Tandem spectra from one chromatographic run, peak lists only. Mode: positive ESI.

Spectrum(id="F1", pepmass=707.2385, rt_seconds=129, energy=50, peak_list=[(133.161, 64), (260.882, 55), (499.150, 59), (516.873, 67), (617.177, 100)])

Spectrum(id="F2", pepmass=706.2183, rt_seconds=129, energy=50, peak_list=[(113.906, 28), (169.016, 32), (202.156, 38), (236.061, 30), (383.458, 26), (498.148, 49), (521.144, 41), (557.166, 56), (616.173, 100)])

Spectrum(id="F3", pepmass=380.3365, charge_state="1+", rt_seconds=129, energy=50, peak_list=[(50.903, 86), (86.060, 100), (249.235, 91), (316.077, 95)])

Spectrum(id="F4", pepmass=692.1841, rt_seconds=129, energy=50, peak_list=[(182.802, 29), (319.091, 30), (497.142, 51), (498.150, 92), (557.165, 96), (616.178, 100)])

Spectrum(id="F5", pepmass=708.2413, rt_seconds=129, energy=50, peak_list=[(327.079, 100), (383.141, 67), (439.201, 54), (465.305, 38), (495.265, 77), (551.326, 47), (607.393, 54), (612.008, 34)])

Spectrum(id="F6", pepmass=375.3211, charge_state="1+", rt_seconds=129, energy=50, peak_list=[(80.116, 79), (291.478, 100)])

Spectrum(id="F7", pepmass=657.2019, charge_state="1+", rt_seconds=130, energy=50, peak_list=[(69.385, 90), (88.536, 91), (88.948, 79), (123.160, 100), (151.486, 99)])

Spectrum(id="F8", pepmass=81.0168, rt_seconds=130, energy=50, peak_list=[(52.954, 2), (63.006, 8), (65.993, 16), (81.017, 100)])

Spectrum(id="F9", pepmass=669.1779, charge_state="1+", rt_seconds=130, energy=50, peak_list=[(277.152, 46), (498.148, 71), (557.164, 88), (616.178, 100)])

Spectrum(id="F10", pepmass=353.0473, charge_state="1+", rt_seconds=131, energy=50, peak_list=[(147.573, 25), (271.076, 55), (272.635, 23), (353.048, 100)])

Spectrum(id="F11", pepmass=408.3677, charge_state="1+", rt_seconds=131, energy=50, peak_list=[(57.987, 88), (69.025, 100), (137.003, 90), (280.012, 92), (352.936, 85)])

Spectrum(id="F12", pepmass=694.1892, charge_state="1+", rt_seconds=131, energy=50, peak_list=[(154.004, 9), (328.656, 10), (483.127, 15), (497.144, 28), (498.151, 37), (557.163, 54), (616.174, 100)])

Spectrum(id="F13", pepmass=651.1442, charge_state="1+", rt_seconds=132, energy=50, peak_list=[(192.823, 12), (482.118, 40), (483.129, 46), (496.136, 14), (497.143, 40), (498.150, 38), (541.132, 24), (542.140, 29), (556.153, 15), (557.160, 54), (592.130, 13), (615.167, 100), (616.183, 16), (651.144, 28)])

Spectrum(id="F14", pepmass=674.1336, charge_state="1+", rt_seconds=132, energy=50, peak_list=[(265.115, 27), (497.146, 46), (498.149, 84), (521.140, 33), (557.162, 94), (616.179, 100)])

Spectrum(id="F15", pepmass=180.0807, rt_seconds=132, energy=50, peak_list=[(43.021, 56), (45.903, 56), (119.962, 63), (180.080, 100)])

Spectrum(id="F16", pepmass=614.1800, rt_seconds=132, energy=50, peak_list=[(466.105, 6), (480.122, 9), (481.131, 16), (494.142, 3), (495.146, 52), (496.154, 87), (555.167, 89), (614.180, 100)])

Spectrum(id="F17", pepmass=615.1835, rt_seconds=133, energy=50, peak_list=[(110.138, 3), (467.104, 4), (481.124, 9), (482.130, 15), (483.129, 5), (494.131, 3), (495.142, 8), (496.150, 47), (497.156, 77), (498.152, 20), (555.166, 7), (556.171, 73), (557.162, 16), (615.183, 100)])

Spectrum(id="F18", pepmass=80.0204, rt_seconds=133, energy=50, peak_list=[(62.014, 34), (63.998, 52), (64.997, 42), (65.001, 40), (65.022, 30), (80.020, 100)])

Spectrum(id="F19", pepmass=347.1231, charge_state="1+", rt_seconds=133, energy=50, peak_list=[(50.772, 60), (56.520, 59), (173.011, 74), (196.525, 63), (226.087, 72), (347.127, 100)])

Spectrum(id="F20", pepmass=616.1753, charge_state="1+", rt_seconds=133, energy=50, peak_list=[(468.102, 4), (481.109, 2), (482.118, 6), (483.126, 11), (496.133, 3), (497.141, 37), (498.149, 58), (557.162, 63), (616.175, 100)])

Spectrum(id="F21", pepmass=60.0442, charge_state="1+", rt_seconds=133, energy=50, peak_list=[(42.034, 1), (43.018, 37), (60.044, 100)])

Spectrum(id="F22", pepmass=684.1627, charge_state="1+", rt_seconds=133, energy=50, peak_list=[(208.180, 9), (498.149, 12), (521.138, 100), (535.156, 10), (562.168, 13), (579.150, 19), (594.167, 67), (612.182, 23), (638.161, 18), (656.172, 21)])

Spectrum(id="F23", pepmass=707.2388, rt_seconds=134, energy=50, peak_list=[(162.013, 62), (274.232, 60), (558.179, 84), (617.186, 100)])

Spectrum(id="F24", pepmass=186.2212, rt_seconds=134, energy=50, peak_list=[(57.070, 98), (59.139, 50), (100.967, 78), (164.762, 54), (186.223, 100)])

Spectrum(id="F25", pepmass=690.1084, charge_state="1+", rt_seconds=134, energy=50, peak_list=[(74.960, 29), (367.079, 33), (497.143, 47), (498.153, 55), (557.166, 95), (616.180, 100)])

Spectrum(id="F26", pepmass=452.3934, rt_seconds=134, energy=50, peak_list=[(89.060, 100), (132.240, 52), (180.419, 48), (204.334, 57), (242.105, 51), (256.649, 50)])

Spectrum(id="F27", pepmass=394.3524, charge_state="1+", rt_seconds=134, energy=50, peak_list=[(55.878, 75), (94.895, 100), (327.727, 80)])

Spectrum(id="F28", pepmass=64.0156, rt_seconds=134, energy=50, peak_list=[(41.564, 79), (43.559, 79), (45.041, 94), (46.944, 88), (49.005, 86), (50.093, 92), (50.545, 100), (50.740, 82), (51.246, 80), (52.354, 80), (55.923, 85), (58.579, 83), (60.100, 87), (62.206, 79)])

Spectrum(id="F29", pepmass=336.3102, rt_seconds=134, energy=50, peak_list=[(69.501, 90), (76.028, 81), (80.955, 90), (85.025, 100), (104.632, 89)])

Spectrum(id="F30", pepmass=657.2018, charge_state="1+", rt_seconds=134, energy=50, peak_list=[(70.828, 78), (76.158, 100), (96.298, 78), (128.072, 82), (197.786, 86), (333.484, 89)])

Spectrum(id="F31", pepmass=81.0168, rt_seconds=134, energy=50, peak_list=[(63.006, 11), (64.014, 4), (65.993, 22), (81.017, 100)])

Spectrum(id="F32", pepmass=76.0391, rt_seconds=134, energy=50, peak_list=[(48.655, 41), (76.039, 100)])

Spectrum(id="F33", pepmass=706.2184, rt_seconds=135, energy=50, peak_list=[(77.897, 31), (497.140, 55), (498.153, 47), (557.159, 100), (616.169, 72)])

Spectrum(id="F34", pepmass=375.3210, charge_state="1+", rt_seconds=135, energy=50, peak_list=[(50.466, 92), (52.616, 91), (52.705, 92), (53.805, 100), (83.458, 93), (346.988, 96)])

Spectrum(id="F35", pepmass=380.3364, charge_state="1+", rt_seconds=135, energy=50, peak_list=[(53.967, 80), (59.802, 89), (116.966, 98), (129.613, 91), (153.548, 98), (300.904, 100)])

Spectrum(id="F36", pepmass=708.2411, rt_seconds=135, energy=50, peak_list=[(150.918, 38), (327.079, 100), (383.144, 58), (495.260, 86), (551.324, 73)])

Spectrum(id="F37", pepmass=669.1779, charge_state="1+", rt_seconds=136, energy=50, peak_list=[(191.375, 52), (284.922, 47), (329.515, 45), (557.167, 57), (616.173, 100)])

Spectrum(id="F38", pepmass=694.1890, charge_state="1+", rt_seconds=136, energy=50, peak_list=[(129.845, 16), (138.856, 14), (434.980, 18), (483.121, 18), (497.140, 43), (498.150, 78), (549.023, 17), (557.162, 81), (616.177, 100)])

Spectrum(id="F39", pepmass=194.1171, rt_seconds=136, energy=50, peak_list=[(49.522, 18), (57.644, 21), (72.151, 18), (100.504, 21), (107.191, 18), (135.044, 100), (194.117, 82)])

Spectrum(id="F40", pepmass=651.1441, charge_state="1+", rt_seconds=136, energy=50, peak_list=[(481.112, 11), (482.120, 29), (483.127, 43), (497.142, 42), (498.149, 48), (541.136, 21), (542.142, 23), (556.149, 12), (557.161, 60), (615.166, 100), (616.183, 18)])

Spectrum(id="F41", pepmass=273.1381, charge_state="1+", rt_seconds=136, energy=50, peak_list=[(117.123, 34), (167.075, 53), (180.081, 100), (214.987, 32), (273.137, 53)])

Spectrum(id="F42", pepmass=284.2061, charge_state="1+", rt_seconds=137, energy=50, peak_list=[(53.403, 90), (82.116, 100), (94.663, 98), (161.392, 90)])

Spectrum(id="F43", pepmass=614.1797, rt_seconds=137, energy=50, peak_list=[(466.107, 5), (479.116, 3), (480.122, 8), (481.130, 14), (494.142, 4), (495.146, 52), (496.154, 86), (555.167, 77), (614.180, 100)])

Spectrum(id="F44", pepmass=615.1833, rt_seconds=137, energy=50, peak_list=[(98.052, 4), (305.156, 3), (468.113, 5), (481.128, 11), (482.130, 16), (483.136, 5), (495.146, 8), (496.150, 51), (497.155, 81), (498.148, 25), (555.173, 4), (556.170, 79), (557.162, 19), (615.183, 100)])

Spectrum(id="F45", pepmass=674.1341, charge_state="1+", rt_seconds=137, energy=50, peak_list=[(106.111, 29), (141.992, 28), (327.284, 32), (371.205, 29), (445.656, 31), (497.144, 84), (498.154, 64), (557.164, 65), (599.333, 39), (616.176, 100)])

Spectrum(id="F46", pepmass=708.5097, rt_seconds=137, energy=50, peak_list=[(114.095, 25), (153.870, 26), (270.245, 29), (327.077, 71), (383.143, 38), (439.201, 48), (495.267, 92), (551.331, 100), (607.390, 43), (689.712, 27)])

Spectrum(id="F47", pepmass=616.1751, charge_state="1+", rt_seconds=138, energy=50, peak_list=[(468.102, 4), (482.118, 6), (483.126, 11), (496.134, 3), (497.141, 35), (498.149, 56), (557.162, 62), (616.175, 100)])

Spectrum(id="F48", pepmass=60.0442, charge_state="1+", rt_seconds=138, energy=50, peak_list=[(42.034, 1), (43.018, 36), (60.044, 100)])

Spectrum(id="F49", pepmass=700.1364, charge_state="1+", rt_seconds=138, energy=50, peak_list=[(82.261, 100), (97.732, 95)])

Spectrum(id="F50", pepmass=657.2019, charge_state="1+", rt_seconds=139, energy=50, peak_list=[(82.103, 100), (140.485, 85), (263.821, 98), (495.226, 94)])

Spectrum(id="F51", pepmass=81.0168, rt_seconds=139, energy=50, peak_list=[(40.734, 4), (62.608, 4), (63.007, 13), (65.994, 21), (81.017, 100)])

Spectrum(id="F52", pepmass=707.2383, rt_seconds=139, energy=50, peak_list=[(106.973, 51), (317.904, 52), (612.805, 71), (617.176, 100)])

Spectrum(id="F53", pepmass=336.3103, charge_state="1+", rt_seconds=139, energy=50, peak_list=[(62.929, 91), (75.918, 92), (79.082, 88), (84.874, 87), (94.977, 89), (95.905, 93), (105.099, 84), (122.938, 87), (129.906, 86), (134.984, 85), (200.776, 88), (224.806, 88), (266.111, 95), (292.262, 100)])

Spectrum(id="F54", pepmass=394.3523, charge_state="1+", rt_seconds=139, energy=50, peak_list=[(90.571, 46), (184.800, 57), (186.313, 50), (355.779, 49), (394.347, 100)])

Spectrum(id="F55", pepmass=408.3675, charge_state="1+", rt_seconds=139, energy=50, peak_list=[(93.937, 79), (94.063, 98), (97.937, 77), (144.065, 100), (257.237, 88), (365.923, 88), (393.708, 78)])

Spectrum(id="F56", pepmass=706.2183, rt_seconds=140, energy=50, peak_list=[(121.950, 35), (130.153, 36), (219.091, 40), (357.375, 43), (498.149, 54), (557.158, 61), (616.168, 100)])

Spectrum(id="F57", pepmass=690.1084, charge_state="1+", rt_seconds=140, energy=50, peak_list=[(77.877, 35), (111.955, 32), (329.100, 38), (497.143, 55), (498.150, 60), (546.130, 37), (546.984, 35), (557.166, 72), (616.175, 100)])

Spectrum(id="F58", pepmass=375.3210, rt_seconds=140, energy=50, peak_list=[(52.080, 77), (70.083, 74), (75.110, 83), (75.990, 81), (95.062, 74), (126.866, 78), (172.880, 79), (206.136, 75), (209.106, 74), (274.095, 88), (300.305, 100), (310.971, 73), (311.230, 78), (328.149, 86)])

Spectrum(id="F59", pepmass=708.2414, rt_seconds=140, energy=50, peak_list=[(92.129, 53), (154.907, 47), (175.047, 45), (187.875, 54), (322.143, 51), (327.078, 81), (383.144, 93), (439.203, 78), (495.266, 100), (551.330, 95)])

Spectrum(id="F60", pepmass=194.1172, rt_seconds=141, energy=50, peak_list=[(58.065, 27), (107.049, 25), (135.044, 100), (194.118, 61)])

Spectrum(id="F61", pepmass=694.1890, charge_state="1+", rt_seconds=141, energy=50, peak_list=[(380.314, 22), (497.139, 41), (498.154, 59), (499.899, 18), (557.166, 100), (616.179, 94)])

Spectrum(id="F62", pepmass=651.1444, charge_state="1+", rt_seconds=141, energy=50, peak_list=[(481.111, 17), (482.120, 35), (483.125, 50), (496.132, 16), (497.145, 68), (498.146, 56), (541.130, 33), (542.139, 27), (556.153, 20), (557.161, 50), (592.136, 23), (615.167, 100), (616.174, 18), (651.149, 30)])

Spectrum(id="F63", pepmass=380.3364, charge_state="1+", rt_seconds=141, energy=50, peak_list=[(51.719, 78), (52.468, 90), (71.546, 75), (99.278, 100), (118.163, 72), (134.780, 75)])

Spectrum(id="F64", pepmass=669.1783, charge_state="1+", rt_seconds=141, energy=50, peak_list=[(79.349, 33), (92.355, 33), (141.312, 33), (206.434, 37), (459.935, 40), (557.166, 100), (616.174, 63)])

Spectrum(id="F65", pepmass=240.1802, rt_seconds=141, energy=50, peak_list=[(84.349, 100), (104.231, 95)])

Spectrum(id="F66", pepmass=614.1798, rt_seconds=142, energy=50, peak_list=[(466.104, 6), (469.128, 3), (479.119, 3), (480.123, 8), (481.130, 16), (482.138, 2), (494.136, 3), (495.146, 52), (496.154, 75), (555.167, 76), (614.180, 100)])

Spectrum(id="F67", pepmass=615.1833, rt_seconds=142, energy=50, peak_list=[(466.105, 8), (467.111, 8), (481.127, 11), (482.132, 15), (483.130, 5), (495.149, 6), (496.151, 59), (497.155, 78), (498.148, 21), (555.166, 6), (556.170, 77), (557.160, 16), (570.241, 5), (615.182, 100)])

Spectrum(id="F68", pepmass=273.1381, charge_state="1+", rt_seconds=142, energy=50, peak_list=[(167.073, 92), (180.080, 100), (203.983, 48), (273.135, 62)])

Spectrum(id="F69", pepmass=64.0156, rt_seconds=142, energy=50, peak_list=[(53.191, 80), (58.561, 100), (60.764, 87)])

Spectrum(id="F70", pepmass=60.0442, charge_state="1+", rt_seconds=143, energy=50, peak_list=[(42.034, 1), (43.018, 33), (60.044, 100)])

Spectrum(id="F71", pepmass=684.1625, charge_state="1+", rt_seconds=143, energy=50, peak_list=[(73.047, 21), (80.967, 12), (147.849, 12), (180.897, 12), (273.750, 12), (377.259, 13), (498.150, 17), (521.140, 100), (579.146, 13), (594.167, 60), (612.179, 15), (624.880, 14), (656.158, 15)])

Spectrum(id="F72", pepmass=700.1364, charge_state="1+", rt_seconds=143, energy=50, peak_list=[(107.497, 88), (108.458, 100), (115.407, 79), (163.316, 100), (335.261, 87), (536.873, 80)])

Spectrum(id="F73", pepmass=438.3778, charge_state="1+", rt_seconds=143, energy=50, peak_list=[(53.494, 98), (54.486, 92), (61.629, 84), (64.520, 85), (69.351, 85), (80.544, 87), (83.459, 98), (88.365, 85), (89.060, 100), (124.755, 98), (162.800, 84), (309.673, 89)])

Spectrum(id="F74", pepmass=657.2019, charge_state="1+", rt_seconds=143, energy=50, peak_list=[(124.752, 91), (142.546, 83), (216.440, 86), (234.057, 100), (381.331, 94)])

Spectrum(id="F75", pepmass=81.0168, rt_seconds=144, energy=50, peak_list=[(47.056, 4), (47.958, 4), (63.006, 10), (65.993, 24), (81.017, 100)])

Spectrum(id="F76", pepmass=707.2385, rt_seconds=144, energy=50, peak_list=[(137.945, 81), (162.107, 86), (193.109, 100), (202.768, 76), (487.278, 85)])

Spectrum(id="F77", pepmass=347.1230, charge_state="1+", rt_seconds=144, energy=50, peak_list=[(125.886, 78), (220.757, 78), (309.357, 93), (315.333, 100), (347.128, 81)])

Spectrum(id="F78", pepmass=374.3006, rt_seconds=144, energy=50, peak_list=[(55.583, 84), (148.548, 90), (160.715, 95), (228.420, 99), (323.210, 100)])

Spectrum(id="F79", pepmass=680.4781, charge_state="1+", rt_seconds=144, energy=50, peak_list=[(81.897, 89), (89.945, 85), (130.142, 92), (156.144, 100)])

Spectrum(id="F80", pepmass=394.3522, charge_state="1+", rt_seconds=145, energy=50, peak_list=[(54.961, 57), (66.922, 64), (154.026, 62), (243.091, 61), (251.025, 61), (394.348, 100)])

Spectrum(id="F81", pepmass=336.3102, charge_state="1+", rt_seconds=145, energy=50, peak_list=[(64.617, 96), (110.843, 100), (132.037, 96)])

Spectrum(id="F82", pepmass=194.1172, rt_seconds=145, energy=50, peak_list=[(56.978, 17), (58.065, 43), (135.043, 100), (176.162, 18), (194.117, 93)])

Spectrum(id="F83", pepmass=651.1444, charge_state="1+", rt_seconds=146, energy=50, peak_list=[(101.065, 21), (421.179, 19), (462.659, 21), (481.110, 26), (482.119, 44), (483.124, 63), (497.144, 74), (498.151, 63), (541.134, 25), (542.142, 54), (557.161, 57), (592.131, 22), (615.165, 100), (616.178, 23)])

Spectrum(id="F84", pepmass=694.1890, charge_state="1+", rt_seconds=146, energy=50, peak_list=[(309.136, 29), (380.831, 30), (497.148, 57), (498.153, 74), (557.164, 76), (616.176, 100)])

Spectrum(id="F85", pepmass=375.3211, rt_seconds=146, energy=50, peak_list=[(81.070, 100), (92.636, 75), (182.246, 82), (195.344, 77), (316.299, 73)])

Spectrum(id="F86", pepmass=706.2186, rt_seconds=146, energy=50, peak_list=[(132.412, 37), (135.358, 37), (254.093, 35), (498.145, 61), (616.168, 100)])

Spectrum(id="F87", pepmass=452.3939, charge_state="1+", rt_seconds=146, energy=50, peak_list=[(89.060, 100), (152.951, 61), (306.113, 62), (307.377, 60)])

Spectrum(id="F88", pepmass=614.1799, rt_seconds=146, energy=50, peak_list=[(466.108, 6), (479.115, 5), (480.127, 8), (481.130, 15), (494.137, 3), (495.056, 3), (495.146, 43), (496.060, 3), (496.154, 84), (555.167, 84), (555.277, 4), (614.180, 100)])

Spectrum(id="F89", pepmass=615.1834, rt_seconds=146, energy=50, peak_list=[(128.923, 4), (146.092, 4), (265.219, 4), (468.117, 5), (481.128, 13), (482.135, 14), (495.147, 13), (496.149, 45), (497.155, 78), (498.150, 17), (555.167, 7), (556.171, 73), (557.162, 17), (615.184, 100)])

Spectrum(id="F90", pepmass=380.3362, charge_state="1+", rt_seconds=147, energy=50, peak_list=[(61.266, 89), (95.205, 100), (150.575, 90), (176.962, 86), (216.388, 79), (225.540, 87), (307.254, 77)])

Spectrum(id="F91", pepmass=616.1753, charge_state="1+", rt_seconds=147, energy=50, peak_list=[(467.097, 2), (468.103, 4), (481.110, 2), (482.118, 6), (483.126, 11), (496.134, 3), (497.142, 40), (498.150, 62), (557.162, 64), (616.176, 100)])

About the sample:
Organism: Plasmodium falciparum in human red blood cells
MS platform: Thermo Orbitrap Exploris 240
Material: red blood cells
Time: 12 h
Health: infected
Strain: PfD7-GFP
Dose: 41 µM
Run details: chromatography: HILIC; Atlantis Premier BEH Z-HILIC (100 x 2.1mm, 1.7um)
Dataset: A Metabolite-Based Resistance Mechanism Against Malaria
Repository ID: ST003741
